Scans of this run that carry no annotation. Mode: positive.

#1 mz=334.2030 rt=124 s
strong (>30%): 334.2034
medium (5-30%): 84.0510 136.0515 170.0629 181.0611 230.1226 233.0657 275.1206
weak (<5%): 247.1267 288.0723

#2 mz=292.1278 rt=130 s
strong (>30%): 246.1183
medium (5-30%): 156.0812 228.1071 247.1223 292.1265
weak (<5%): 86.0664 98.0689 100.0127 157.0858 174.0909

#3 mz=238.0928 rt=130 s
strong (>30%): 132.0572
medium (5-30%): 105.0432 115.0268 121.0394 124.0148 128.0120 130.0413 133.0619 140.0086 178.0657

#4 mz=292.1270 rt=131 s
strong (>30%): 156.0817 246.1188
medium (5-30%): 79.0239 103.0266 107.0218 124.0149 142.0281 228.1050 247.1240 292.1240

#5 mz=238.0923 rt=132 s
strong (>30%): 132.0570
medium (5-30%): 91.0260 105.0433 117.0322 119.0470 121.0396 124.0150 128.0093 130.0404 178.0680

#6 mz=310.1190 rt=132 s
strong (>30%): 192.0829 264.1096
medium (5-30%): 103.0284 105.0437 107.0206 132.0569 140.0094 265.1159 292.1041 310.1167

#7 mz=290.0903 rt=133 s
strong (>30%): 103.0278 107.0224 124.0151 131.0258 246.1191
medium (5-30%): 79.0253 104.0315 121.0394 142.0276 156.0806

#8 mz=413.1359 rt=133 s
strong (>30%): 136.0384 162.0205 184.0538
medium (5-30%): 120.0433 137.0406 163.0256 281.0866 282.0883
weak (<5%): 180.0483 232.1029

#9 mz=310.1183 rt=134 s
strong (>30%): 264.1097
medium (5-30%): 107.0236 131.0252 132.0587 140.0116 142.0299 192.0821 265.1111 292.1113 310.1182

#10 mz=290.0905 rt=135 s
strong (>30%): 103.0275 107.0231 124.0149
medium (5-30%): 79.0250 104.0312 131.0253 140.0106 142.0274 246.1201 290.0896

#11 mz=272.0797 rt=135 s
strong (>30%): 103.0277 124.0155 138.0329 140.0119
medium (5-30%): 79.0246 107.0237 112.0140 121.9994 131.0247 272.0776

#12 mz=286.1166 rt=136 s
strong (>30%): 154.0280
medium (5-30%): 103.0286 124.0147 126.0305 131.0264 139.0037 142.0273 155.0314 268.1029 286.1174

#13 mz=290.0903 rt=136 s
strong (>30%): 103.0274 107.0231 124.0150 131.0253
medium (5-30%): 79.0248 104.0321 125.0176 140.0106 290.0901
weak (<5%): 108.0264

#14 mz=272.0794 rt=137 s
strong (>30%): 103.0279 124.0151
medium (5-30%): 94.0014 107.0238 112.0129 125.0184 131.0261 138.0314 140.0114 272.0794

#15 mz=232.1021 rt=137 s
strong (>30%): 172.0767
medium (5-30%): 94.0369 112.0498 128.0460 154.0645 173.0794
weak (<5%): 68.0202 100.0476 170.0636 232.1012

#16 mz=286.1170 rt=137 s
strong (>30%): 103.0273 154.0284
medium (5-30%): 79.0244 107.0230 124.0144 131.0255 142.0286 155.0319 268.1053 286.1187

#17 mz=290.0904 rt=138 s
strong (>30%): 103.0276 107.0230 124.0151 131.0252
medium (5-30%): 79.0248 104.0306 290.0909
weak (<5%): 121.0399 142.0272 226.0727

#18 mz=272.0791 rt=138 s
strong (>30%): 103.0279 124.0150 140.0115
medium (5-30%): 79.0249 91.0248 107.0228 121.9998 131.0265 272.0786
weak (<5%): 94.0014

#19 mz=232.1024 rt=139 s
strong (>30%): 172.0760
medium (5-30%): 68.0191 94.0387 112.0508 128.0460 138.0315 154.0633 158.9777 173.0804 214.0906

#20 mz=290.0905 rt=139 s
strong (>30%): 103.0274 107.0230 124.0149 131.0255
medium (5-30%): 79.0249 104.0311 290.0894
weak (<5%): 121.0401 125.0180 149.0365

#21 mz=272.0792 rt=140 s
strong (>30%): 103.0278 124.0143 140.0115
medium (5-30%): 79.0248 94.0015 107.0226 112.0145 131.0264 198.0217 272.0783

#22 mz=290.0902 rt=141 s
strong (>30%): 103.0276 107.0228 124.0150
medium (5-30%): 79.0247 104.0312 131.0256 290.0894
weak (<5%): 112.0151 125.0162 142.0269

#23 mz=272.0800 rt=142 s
strong (>30%): 124.0143 140.0113
medium (5-30%): 103.0275 107.0221 112.0129 128.0104 131.0253 138.0310 270.1198 272.0806

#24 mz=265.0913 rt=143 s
strong (>30%): 120.0556 265.0919
medium (5-30%): 103.0266 116.0441 120.9759 242.0681
weak (<5%): 70.0353 86.0673 95.0215 140.0140

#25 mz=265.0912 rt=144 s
strong (>30%): 265.0901
medium (5-30%): 120.0556
weak (<5%): 84.9309 100.0478 103.0278 116.0454 140.0117 154.0329 162.0361 187.0914

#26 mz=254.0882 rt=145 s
strong (>30%): 140.0113
medium (5-30%): 112.0142 124.0157 128.0097 156.0079 254.0885
weak (<5%): 109.9969 141.0154 154.0258 198.0213

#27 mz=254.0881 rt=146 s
strong (>30%): 140.0117
medium (5-30%): 112.0136 128.0101 254.0880
weak (<5%): 94.0013 109.9976 124.0160 141.0128 149.0259 156.0080

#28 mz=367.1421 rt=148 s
strong (>30%): 114.0294 120.0559 142.0272 156.0440 186.0727 232.0816
medium (5-30%): 128.0468 131.0257 166.0656 278.0894

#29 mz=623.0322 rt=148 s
strong (>30%): 477.9854 540.0043 623.0318
medium (5-30%): 393.9635 413.9721 415.9656 455.9829 475.9889 541.0068 558.0148

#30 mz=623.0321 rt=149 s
strong (>30%): 477.9862 540.0038 558.0148 623.0316
medium (5-30%): 331.9435 393.9626 413.9700 415.9677 455.9815 475.9889

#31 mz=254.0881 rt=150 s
strong (>30%): 140.0116
medium (5-30%): 112.0131 128.0109 141.0151 156.0060 254.0885
weak (<5%): 109.9972 124.0151 137.9960 180.0109

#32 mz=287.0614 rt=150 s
strong (>30%): 103.0278 107.0230 124.0149 131.0250 142.0270
medium (5-30%): 79.0248 105.0427 120.0533 140.0116 154.0282

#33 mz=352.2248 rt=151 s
strong (>30%): 69.0390 70.0346 115.0608 184.1142 229.1386 247.1514 343.2245
medium (5-30%): 246.1670 325.2138 326.1970

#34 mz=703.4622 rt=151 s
strong (>30%): 184.1144 457.2975 475.3095 703.4622
medium (5-30%): 70.0338 246.1682 247.1524 343.2246 458.3012 685.4501

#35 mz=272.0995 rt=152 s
strong (>30%): 140.0116
medium (5-30%): 128.0102 138.0326 141.0155 156.0090 254.0885 272.0989
weak (<5%): 109.9978 112.0138 137.9943

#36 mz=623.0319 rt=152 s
strong (>30%): 477.9853 540.0044 623.0316
medium (5-30%): 331.9450 393.9634 413.9709 415.9669 455.9840 475.9895 558.0164

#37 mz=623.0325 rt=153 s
strong (>30%): 477.9856 540.0040 623.0327
medium (5-30%): 331.9450 393.9634 413.9708 415.9655 455.9839 475.9895 558.0150

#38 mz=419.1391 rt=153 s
strong (>30%): 232.0816 278.0893
medium (5-30%): 103.0273 107.0229 120.0559 131.0255 149.0374 186.0734 233.0844 279.0931

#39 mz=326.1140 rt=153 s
strong (>30%): 140.0114 280.1060
medium (5-30%): 103.0282 124.0155 132.0573 152.0113 190.0680 262.0943 281.1067 326.1132

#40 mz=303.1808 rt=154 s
strong (>30%): 158.0964
medium (5-30%): 98.0692 103.0277 107.0249 131.0250 140.0114 159.0994
weak (<5%): 99.0736 154.0278 288.0757

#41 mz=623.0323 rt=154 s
strong (>30%): 477.9862 540.0046 558.0153 623.0318
medium (5-30%): 351.9519 393.9644 413.9700 415.9659 455.9820 475.9898

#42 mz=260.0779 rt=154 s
strong (>30%): 103.0275 112.0140
medium (5-30%): 79.0245 104.0321 107.0232 128.0467 131.0247 260.0741
weak (<5%): 91.0243 105.0425

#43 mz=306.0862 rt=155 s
strong (>30%): 103.0279 107.0224 131.0246 140.0112 288.0763
medium (5-30%): 104.0314 158.0229 242.0652 260.0769 306.0855

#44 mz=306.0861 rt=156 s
strong (>30%): 103.0277 107.0227 131.0250 138.0319 140.0111 288.0740
medium (5-30%): 79.0246 156.0439 242.0665 306.0837

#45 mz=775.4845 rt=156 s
strong (>30%): 184.1140 475.3081 529.3176 775.4816
medium (5-30%): 70.0334 318.1908 415.2472 440.2701 515.2958 530.3182

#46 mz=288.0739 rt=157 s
strong (>30%): 103.0281 140.0115
medium (5-30%): 104.0307 107.0232 124.0156 128.0091 131.0243 141.0145 288.0738
weak (<5%): 79.0249

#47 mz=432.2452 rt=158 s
strong (>30%): 184.0536 232.0817 278.0886
medium (5-30%): 131.0241 185.0585 186.0637 366.1926 366.6956 375.1987 423.2340

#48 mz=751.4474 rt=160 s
strong (>30%): 131.0567 489.2911 507.2988 751.4478
medium (5-30%): 86.0322 217.1394 263.1460 375.2162 622.0276 637.3866

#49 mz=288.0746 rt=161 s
strong (>30%): 140.0112
medium (5-30%): 103.0279 107.0231 128.0100 131.0255 141.0143 288.0735
weak (<5%): 79.0251 104.0311 142.0258

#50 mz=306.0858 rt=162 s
strong (>30%): 103.0277 140.0113 260.1360
medium (5-30%): 107.0233 131.0252 144.0793 145.0823 156.0803 158.0236 306.0853

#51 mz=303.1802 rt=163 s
strong (>30%): 144.0796
medium (5-30%): 84.0515 103.0276 107.0225 131.0242 140.0115 145.0827 260.1355
weak (<5%): 79.0250 158.0245

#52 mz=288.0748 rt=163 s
strong (>30%): 140.0113
medium (5-30%): 103.0275 107.0236 128.0110 131.0256 141.0131 288.0746
weak (<5%): 79.0242 104.0309 142.0262

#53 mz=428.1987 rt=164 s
strong (>30%): 184.0544
medium (5-30%): 86.0682 104.0806 124.9751 185.0580 245.1229 353.1686 428.1988
weak (<5%): 327.1245 410.1848

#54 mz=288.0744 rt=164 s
strong (>30%): 140.0111
medium (5-30%): 79.0245 103.0276 107.0234 128.0098 131.0252 142.0275 288.0738
weak (<5%): 112.0134 141.0149

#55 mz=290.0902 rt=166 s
strong (>30%): 103.0276 107.0227 131.0256 140.0112 142.0271 290.0900
medium (5-30%): 79.0246 104.0311 143.0306 288.0750

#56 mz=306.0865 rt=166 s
strong (>30%): 103.0274 107.0230 131.0254 140.0114
medium (5-30%): 79.0245 105.0430 128.0115 156.0072 158.0241 306.0856

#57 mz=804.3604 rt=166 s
strong (>30%): 542.2015 543.2034 804.3555
medium (5-30%): 514.2046 515.2120 540.2037 560.2130 802.3599
weak (<5%): 411.0990 644.0142

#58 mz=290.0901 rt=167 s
strong (>30%): 103.0276 107.0229 131.0251 140.0116 142.0270
medium (5-30%): 79.0245 128.0105 144.0586 288.0735 290.0893

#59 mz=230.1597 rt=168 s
strong (>30%): 166.1384 184.1502
medium (5-30%): 156.1534 164.1218 185.1528
weak (<5%): 71.0379 107.0609 154.0992 167.1394 182.0966

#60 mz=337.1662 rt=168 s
strong (>30%): 144.0798
medium (5-30%): 84.0508 124.0154 140.0125 164.0139 181.0781 249.1104 253.1013 295.1155 337.1681

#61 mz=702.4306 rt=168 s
strong (>30%): 210.1075 324.1790 570.3475 571.3511
medium (5-30%): 70.0345 184.1123 325.1845 552.3376 644.0126 684.4186

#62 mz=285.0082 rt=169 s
strong (>30%): 92.0218 108.0184 140.0113 155.9900
medium (5-30%): 103.0276 109.0230 110.0338 129.9933 138.0320
weak (<5%): 156.9932

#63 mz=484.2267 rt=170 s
strong (>30%): 184.0549
medium (5-30%): 104.0797 120.0536 168.0432 185.0544 228.0971 239.0749 246.0794 482.2474 484.2230

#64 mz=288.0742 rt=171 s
strong (>30%): 103.0275 140.0111
medium (5-30%): 79.0250 107.0230 112.0140 128.0104 131.0250 142.0264 286.1156 288.0727

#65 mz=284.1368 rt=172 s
strong (>30%): 138.0322 210.0953
medium (5-30%): 96.0170 109.0253 110.0335 139.0370 140.0113 211.0993 284.1377
weak (<5%): 108.0192

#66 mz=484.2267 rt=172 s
strong (>30%): 184.0545
medium (5-30%): 86.0684 104.0804 368.1734 466.2151 482.2440 484.2266
weak (<5%): 124.9749 185.0581 350.1619

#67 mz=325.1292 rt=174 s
strong (>30%): 140.0111 325.1294
medium (5-30%): 97.0384 138.0319 196.0798 224.0741 279.1223 323.1500
weak (<5%): 208.0811 253.1029

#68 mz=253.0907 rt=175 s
strong (>30%): 132.0573 192.0836
medium (5-30%): 105.0436 117.0333 121.0412 130.0410 133.0600 135.0566 140.0118 154.0274

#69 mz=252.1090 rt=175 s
strong (>30%): 132.0573 192.0834
medium (5-30%): 103.0271 105.0436 117.0327 119.0473 121.0400 130.0407 140.0114 186.0731

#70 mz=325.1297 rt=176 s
strong (>30%): 140.0114 325.1290
medium (5-30%): 97.0373 138.0323 154.0280 194.0276 196.0792 211.0544 223.0937 279.1218

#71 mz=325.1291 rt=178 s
strong (>30%): 325.1290
medium (5-30%): 86.0674 140.0112 154.0282 194.0264 211.0552 223.0909 279.1214
weak (<5%): 155.0314 166.0296

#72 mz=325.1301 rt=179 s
strong (>30%): 140.0113 154.0282 325.1286
medium (5-30%): 166.0300 182.0252 194.0252 211.0542 217.1086 223.0939 279.1214

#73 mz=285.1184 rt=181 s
strong (>30%): 140.0111 285.1172
medium (5-30%): 112.0147 121.0428 128.0101 137.9935 156.0088 170.0282 195.0959 212.0399

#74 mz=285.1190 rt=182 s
strong (>30%): 112.0139 128.0112 140.0118 156.0070 285.1187
medium (5-30%): 109.9987 137.9946 166.0299 170.0253 212.0396

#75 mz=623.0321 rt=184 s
strong (>30%): 477.9854 540.0044 623.0323
medium (5-30%): 393.9640 413.9719 415.9658 455.9825 475.9886 541.0048 558.0148

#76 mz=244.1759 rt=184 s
strong (>30%): 130.0991 198.1673
medium (5-30%): 69.0400 95.0572 96.0543 142.1018 178.1390 180.1551 199.1699
weak (<5%): 86.0669

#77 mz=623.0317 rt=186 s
strong (>30%): 540.0041 623.0314
medium (5-30%): 331.9426 393.9639 413.9712 415.9662 455.9818 475.9892 477.9863 558.0148

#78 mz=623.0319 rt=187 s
strong (>30%): 477.9852 540.0040 558.0144 623.0316
medium (5-30%): 331.9442 393.9630 413.9699 415.9667 455.9837 475.9905

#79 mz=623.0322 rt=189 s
strong (>30%): 477.9849 540.0045 623.0318
medium (5-30%): 331.9440 393.9641 413.9702 415.9674 455.9824 475.9903 558.0159

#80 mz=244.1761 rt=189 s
strong (>30%): 142.0998 198.1670
medium (5-30%): 86.0662 93.0426 95.0576 114.1006 124.0864 156.1164 180.1548 199.1702

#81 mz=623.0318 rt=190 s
strong (>30%): 477.9854 540.0040 623.0325
medium (5-30%): 331.9445 393.9637 413.9700 415.9664 455.9838 475.9895 558.0150

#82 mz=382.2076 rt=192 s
strong (>30%): 104.0801 184.0546
medium (5-30%): 86.0686 111.0298 118.0606 124.9757 154.0277 270.0847 271.0935 351.2081

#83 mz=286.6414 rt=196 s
strong (>30%): 118.0618 140.0108 143.0057 169.0471 184.0715 202.0843
medium (5-30%): 124.9921 151.0893 153.0678 246.0762

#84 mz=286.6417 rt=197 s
strong (>30%): 118.0622 140.0116 143.0038 169.0468 184.0717 202.0839
medium (5-30%): 84.9989 119.0614 168.0373 172.1143

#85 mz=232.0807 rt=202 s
strong (>30%): 103.0279 130.0414 186.0732
medium (5-30%): 79.0257 91.0273 107.0245 142.0439 143.0498 158.0759 184.0564

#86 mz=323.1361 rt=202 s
strong (>30%): 323.1351
medium (5-30%): 105.0418 111.0178 117.0451 139.0508 140.0096 183.0557 209.0357 222.0981 306.1960

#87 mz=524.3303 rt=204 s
strong (>30%): 421.2626 447.3027 462.3284 463.3319 480.3385 481.3429
medium (5-30%): 111.0296 403.2527 422.2674 464.3378

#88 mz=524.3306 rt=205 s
strong (>30%): 111.0285 170.1079 421.2650 447.3058 462.3269 463.3307 480.3392
medium (5-30%): 118.0606 448.3075 481.3444

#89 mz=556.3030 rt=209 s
strong (>30%): 184.0539 453.2375 479.2808 494.3011 512.3108
medium (5-30%): 185.0576 435.2263 454.2415 495.3089 513.3190

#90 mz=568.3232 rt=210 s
strong (>30%): 184.0545
medium (5-30%): 104.0807 568.3239
weak (<5%): 124.9753 185.0581 449.2058 467.2195 483.2883 508.2834 552.3240

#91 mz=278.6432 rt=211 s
strong (>30%): 118.0607 276.1835
medium (5-30%): 81.0400 111.0285 143.0050 151.0900 169.0487 184.0713 202.0834 233.1204

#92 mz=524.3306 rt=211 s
strong (>30%): 421.2641 447.3059 462.3283 480.3389
medium (5-30%): 111.0293 403.2541 422.2672 448.3080 463.3313 481.3414

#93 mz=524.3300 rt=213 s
strong (>30%): 111.0296 421.2654 447.3048 462.3279 463.3319 480.3387
medium (5-30%): 184.0523 422.2658 448.3094 481.3412

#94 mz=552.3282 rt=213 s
strong (>30%): 184.0548
medium (5-30%): 104.0803 185.0581 534.3170 552.3280
weak (<5%): 124.9739 453.2362 510.2983 516.3015 535.3225

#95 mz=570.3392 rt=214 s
strong (>30%): 184.0540
medium (5-30%): 104.0811 143.0052 467.2196 508.2813 513.2200 526.2921 527.2985 568.3245 570.3343

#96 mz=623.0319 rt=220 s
strong (>30%): 477.9848 540.0042 623.0315
medium (5-30%): 331.9431 393.9641 413.9698 415.9676 455.9835 475.9894 558.0154

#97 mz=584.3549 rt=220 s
strong (>30%): 184.0543
medium (5-30%): 104.0801 185.0579 412.2043 534.3158
weak (<5%): 86.0682 124.9756 258.0968 466.2512 516.3055

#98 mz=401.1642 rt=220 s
strong (>30%): 401.1644
medium (5-30%): 120.0570 131.0251 140.0113 230.0654 242.0653 270.0659 287.0934 355.1556
weak (<5%): 166.0661

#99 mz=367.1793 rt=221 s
strong (>30%): 367.1785
medium (5-30%): 86.0673 140.0119 196.0790 223.0919 321.1704 365.1837
weak (<5%): 95.0570 151.0889 208.0787

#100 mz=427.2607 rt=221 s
strong (>30%): 427.2596
medium (5-30%): 425.2462
weak (<5%): 111.0296 116.0454 118.0612 155.0862 184.0564 229.0593 235.0780 297.1205

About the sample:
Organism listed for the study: Several mushrooms species
Mass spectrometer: impact HD
Material: mushroom fruiting body tissue
Extract: methanol
Setting: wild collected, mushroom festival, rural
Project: Mount Pisgah Mushrooms 2019 Samples
